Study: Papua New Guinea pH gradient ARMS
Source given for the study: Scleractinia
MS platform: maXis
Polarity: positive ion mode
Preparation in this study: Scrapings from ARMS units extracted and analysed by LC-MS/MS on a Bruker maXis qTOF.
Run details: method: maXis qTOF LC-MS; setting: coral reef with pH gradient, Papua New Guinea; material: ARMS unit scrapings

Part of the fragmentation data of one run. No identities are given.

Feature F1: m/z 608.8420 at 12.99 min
200.967 702
226.967 484
227.969 233
243.956 256
265.978 500
270.992 284
336.952 999
401.972 249
404.940 355
472.926 223

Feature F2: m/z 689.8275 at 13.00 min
158.975 204
226.969 999
294.963 269
362.949 429
420.913 275
430.944 346
472.931 278
473.925 195
498.932 245
498.968 222

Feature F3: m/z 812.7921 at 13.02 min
150.128 545
158.965 382
226.956 999
362.930 429
472.898 539
498.915 304
540.903 294
605.905 304
605.946 316
608.904 373

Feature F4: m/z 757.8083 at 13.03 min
158.945 231
226.911 999
227.917 250
352.843 410
362.865 440
430.847 570
472.815 358
488.794 257
540.808 310
702.750 242

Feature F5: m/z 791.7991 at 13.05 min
158.945 331
226.913 999
362.868 476
430.844 367
566.800 219
605.792 219
608.781 242
634.765 346
676.766 299
770.750 296

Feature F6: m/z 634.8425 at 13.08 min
158.928 228
226.901 999
227.904 72
294.873 52
362.845 100
430.818 49

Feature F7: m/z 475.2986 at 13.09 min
90.956 377
132.961 555
134.984 370
140.934 385
184.936 333
200.905 999
249.102 436
254.051 503
317.101 414
407.205 466

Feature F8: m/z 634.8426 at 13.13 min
158.948 161
226.929 999
294.911 58
362.890 140
430.869 46

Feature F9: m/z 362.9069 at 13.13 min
90.969 222
91.973 41
122.083 41
158.949 999
226.928 244
227.932 67
230.040 64
242.029 84
361.188 43
361.218 58

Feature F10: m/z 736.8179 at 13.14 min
158.948 183
226.928 999
294.913 145
362.891 518
430.870 548
431.874 80
498.852 258
566.833 230
634.815 187
702.797 133

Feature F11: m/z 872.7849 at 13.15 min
158.958 113
226.942 999
227.950 89
362.914 394
430.898 363
431.899 112
498.878 92
634.859 177
702.850 145
770.824 124

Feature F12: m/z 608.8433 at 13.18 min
158.963 115
200.952 999
201.956 70
226.950 536
242.925 103
336.927 204
362.926 111
378.903 74
404.913 63
430.921 72
